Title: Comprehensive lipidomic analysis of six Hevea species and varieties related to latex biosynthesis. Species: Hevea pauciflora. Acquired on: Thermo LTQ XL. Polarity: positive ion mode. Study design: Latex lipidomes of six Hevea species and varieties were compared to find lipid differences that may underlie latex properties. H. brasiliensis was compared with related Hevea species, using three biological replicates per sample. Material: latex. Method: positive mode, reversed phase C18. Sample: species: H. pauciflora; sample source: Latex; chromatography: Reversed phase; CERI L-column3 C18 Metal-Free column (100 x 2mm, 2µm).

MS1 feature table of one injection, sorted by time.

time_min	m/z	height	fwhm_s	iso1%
5.19	415.0	6.4e3	24	-
5.19	503.1	3.5e3	16	-
5.20	1129.9	5.7e3	38	-
5.24	341.1	3.1e3	9	-
5.34	503.1	3.7e3	18	-
5.34	1146.6	2.9e3	23	-
5.37	341.1	3.5e3	7	-
5.44	341.1	3.8e3	7	-
5.53	355.1	7.3e3	18	-
5.54	341.1	3.8e3	13	-
5.59	401.1	1.6e3	8	-
5.60	503.1	2.8e3	14	-
5.65	355.1	5.2e3	3	-
5.67	281.1	5.0e3	10	-
5.68	503.1	3.6e3	10	-
5.76	359.0	3.7e3	41	-
5.81	341.1	3.4e3	8	-
5.87	1129.9	5.8e3	146	-
5.88	355.1	6.3e3	25	-
5.89	1142.1	1.8e3	8	-
5.90	341.1	3.0e3	3	-
5.93	341.1	2.6e3	5	-
5.95	503.1	4.2e3	7	-
6.01	359.0	3.2e3	27	-
6.02	221.1	4.3e3	20	-
6.03	341.1	2.7e3	6	-
6.03	223.1	2.1e3	10	-
6.04	415.0	6.3e3	22	-
6.09	429.1	3.7e3	31	-
6.15	299.1	5.8e3	18	-
6.22	341.1	3.6e3	3	-
6.23	221.1	4.3e3	10	-
6.25	429.1	3.8e3	47	-
6.29	223.1	2.3e3	9	-
6.32	1146.6	3.1e3	55	-
6.36	416.0	1.8e3	8	-
6.38	1106.7	4.0e3	73	-
6.38	504.2	2.8e3	6	-
6.38	281.1	2.5e3	8	-
6.39	415.0	5.5e3	24	-
